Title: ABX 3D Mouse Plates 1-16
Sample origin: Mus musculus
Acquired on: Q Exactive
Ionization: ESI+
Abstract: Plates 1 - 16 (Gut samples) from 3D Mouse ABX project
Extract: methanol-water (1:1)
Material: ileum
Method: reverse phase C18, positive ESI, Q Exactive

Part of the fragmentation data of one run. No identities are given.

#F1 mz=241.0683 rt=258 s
mz,intensity
90.8675,6
115.1260,6
159.0654,37
181.0477,100
241.0702,53

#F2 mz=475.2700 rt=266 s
mz,intensity
53.9950,5
78.9493,5
115.0705,7
119.8639,7
122.0269,9
433.2854,10
475.2703,100

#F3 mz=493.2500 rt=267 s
mz,intensity
129.1216,5
160.1367,5
319.0235,5
330.7635,4
411.2213,25
429.2303,35
447.2415,87
448.2421,15
465.2522,100
466.2552,10

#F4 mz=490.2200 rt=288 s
mz,intensity
62.9821,4
78.9595,3
148.9643,24
165.9910,100
203.1188,2
205.2135,2
304.0932,3
334.1049,5
347.2195,3
490.2192,26

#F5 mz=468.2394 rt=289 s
mz,intensity
73.0483,5
139.0989,6
139.1108,5
142.9389,8
144.0092,23
209.1159,47
347.2197,100
348.2205,10
381.2104,7
468.2398,39

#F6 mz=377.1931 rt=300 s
mz,intensity
200.1523,5
264.2418,6
339.7640,5
356.2680,6
358.2732,25
377.1934,100

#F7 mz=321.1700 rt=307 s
mz,intensity
85.0248,6
93.0699,5
95.0854,7
113.0020,6
131.0860,7
289.1845,6
293.2264,6
321.1680,100

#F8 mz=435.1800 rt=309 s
mz,intensity
62.9821,22
125.9359,28
126.9439,24
218.0393,5
435.1794,100

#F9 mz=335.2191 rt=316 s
mz,intensity
70.9604,2
95.0858,3
130.9207,3
132.8605,3
158.1907,3
168.8558,2
255.8697,3
326.9654,3
335.2189,100

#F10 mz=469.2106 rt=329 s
mz,intensity
86.0970,8
184.0733,100
211.0812,6
213.0809,6
229.0755,25
246.9589,7
331.1584,8
349.1689,95
367.1800,53
411.1779,6

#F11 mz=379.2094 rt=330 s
mz,intensity
96.0184,8
108.0182,7
118.9925,7
137.0571,25
205.0840,100
209.1152,24
277.1395,48
293.1350,7
333.1677,32
379.2053,58

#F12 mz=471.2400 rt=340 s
mz,intensity
139.9830,10
227.0531,43
258.2939,8
317.1225,8
349.0486,9
411.1988,10
419.1430,7
429.2075,16
432.4359,8
471.2356,100

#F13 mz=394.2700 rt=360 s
mz,intensity
211.0700,100

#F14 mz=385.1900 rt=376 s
mz,intensity
56.9652,2
81.0703,2
95.0859,3
125.0961,2
265.1468,16
283.1583,100
284.1637,3
301.1696,17
317.2073,2
339.1821,12

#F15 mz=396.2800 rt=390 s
mz,intensity
196.1347,12
202.2426,12
237.1120,13
396.2821,100

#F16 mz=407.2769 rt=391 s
mz,intensity
66.9864,4
113.0002,7
130.8509,5
169.0264,25
189.9960,5
212.9809,5
269.1344,6
377.2671,44
389.2301,9
407.2794,100

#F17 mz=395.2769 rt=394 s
mz,intensity
123.0445,1
124.0465,1
219.9667,1
341.2127,1
395.2772,100

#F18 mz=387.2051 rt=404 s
mz,intensity
56.9653,3
131.0021,3
149.0120,3
267.1628,12
285.1736,100
286.1763,4
303.1841,69
341.1997,10
347.2199,8
387.2089,10

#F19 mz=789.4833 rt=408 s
mz,intensity
317.1789,100
318.1820,10
335.1893,19
391.2157,21
437.2224,2

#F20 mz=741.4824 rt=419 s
mz,intensity
293.1784,39
294.1827,2
311.1891,100
312.1924,8
329.2006,9
367.2158,28
368.2217,2
413.2216,12

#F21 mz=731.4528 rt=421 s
mz,intensity
149.1949,5
184.0732,10
188.1175,5
293.1790,38
311.1891,100
312.1931,6
367.2157,31
403.1948,7
492.4867,6

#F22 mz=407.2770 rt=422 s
mz,intensity
57.0703,4
89.0598,9
112.9999,47
113.1164,4
169.0263,100
183.9394,4
329.1247,4
331.1355,7
333.1505,60
389.2330,16

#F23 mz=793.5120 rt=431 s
mz,intensity
319.1944,100
320.1985,7
337.1661,3
337.2047,86
338.2090,8
360.2181,2
393.2315,34
439.2364,5

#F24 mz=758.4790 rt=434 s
mz,intensity
86.0968,4
191.0661,4
257.1511,3
330.1646,13
331.1727,100
332.1765,7
363.1629,8
404.2013,30

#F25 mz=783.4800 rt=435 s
mz,intensity
63.8961,3
120.1216,3
253.0518,3
268.2194,3
319.1943,100
320.1987,4
337.2057,80
393.2314,35
595.2290,4

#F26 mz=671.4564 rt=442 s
mz,intensity
110.0500,5
249.2567,5
256.9594,6
264.7192,6
269.1479,5
317.1788,100
318.1819,7
319.1943,13
335.1888,9
337.2057,34

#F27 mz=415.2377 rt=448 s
mz,intensity
56.9654,2
131.0020,3
149.0119,3
295.1950,17
313.2045,100
314.2087,3
331.2156,38
369.2338,4
415.2413,7

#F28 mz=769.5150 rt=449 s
mz,intensity
126.0240,4
136.1640,4
313.2057,26
319.1945,100
320.1984,7
331.2164,6
337.2049,87
338.2086,5
393.2304,41
568.4329,4

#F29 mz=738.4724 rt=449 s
mz,intensity
69.0705,3
72.9375,3
86.0967,13
246.2520,3
313.2761,4
333.1501,9
334.1580,19
335.1666,100
336.1678,6
735.4351,3

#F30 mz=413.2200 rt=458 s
mz,intensity
131.0001,33
166.9854,49
189.0057,37
203.0210,31
223.0997,30
231.0161,56
245.0317,100
259.0479,74
338.1860,55
413.2230,74

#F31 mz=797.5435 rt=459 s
mz,intensity
321.2098,59
322.2149,3
339.2211,100
340.2254,3
357.2316,7
362.2396,2
395.2473,33
396.2531,3
441.2527,17

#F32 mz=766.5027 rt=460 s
mz,intensity
55.9349,18
90.9477,12
252.0805,14
335.1647,19
336.1744,100
337.1814,50
339.2899,48
354.1854,12
355.1936,32
410.2102,26

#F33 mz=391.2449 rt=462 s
mz,intensity
89.0599,12
103.0173,3
133.0860,2
195.1230,5
391.2459,100

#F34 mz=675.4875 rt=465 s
mz,intensity
66.0860,5
117.1257,6
319.1942,98
320.1979,10
321.2089,47
337.2054,100
338.2076,13
339.2207,87
438.2319,6
491.4524,6

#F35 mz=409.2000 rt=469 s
mz,intensity
55.9349,3
72.9375,4
95.0862,3
97.1015,3
112.9999,5
169.0262,5
333.1487,21
335.1667,100
336.1701,13
347.7126,3

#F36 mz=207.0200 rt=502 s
mz,intensity
109.1007,3
115.9642,100
116.0532,3
116.9718,3
131.9741,4
133.9749,29
165.1134,3
165.9922,3
179.2184,3
184.0018,11

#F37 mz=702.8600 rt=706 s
mz,intensity
90.9767,61
158.9642,65
226.9516,100
227.9565,3
294.9407,4
362.9269,10

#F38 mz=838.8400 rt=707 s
mz,intensity
90.9767,50
158.9642,61
226.9517,100
227.9552,3
294.9383,4
362.9270,15
430.9144,7

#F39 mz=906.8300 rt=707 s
mz,intensity
90.9767,48
158.9642,54
226.9518,100
294.9380,2
362.9266,16
430.9146,11

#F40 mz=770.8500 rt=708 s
mz,intensity
90.9767,43
158.9642,50
226.9518,100
294.9392,4
362.9267,15
430.9133,4

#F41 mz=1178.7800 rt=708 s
mz,intensity
90.9766,42
91.9250,2
158.9643,50
190.2393,2
191.9785,2
220.8883,2
226.9518,100
362.9281,13
430.9144,12

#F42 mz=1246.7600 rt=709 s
mz,intensity
90.9767,35
158.9640,43
226.9516,100
296.9278,3
362.9272,13
419.2515,5
430.9175,4
454.2124,4
629.2943,4
1189.8492,5

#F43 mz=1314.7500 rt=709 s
mz,intensity
90.9768,43
127.1066,6
158.9646,34
198.2376,5
226.9516,100
362.9263,9
374.1965,6
430.9143,8
538.7488,7
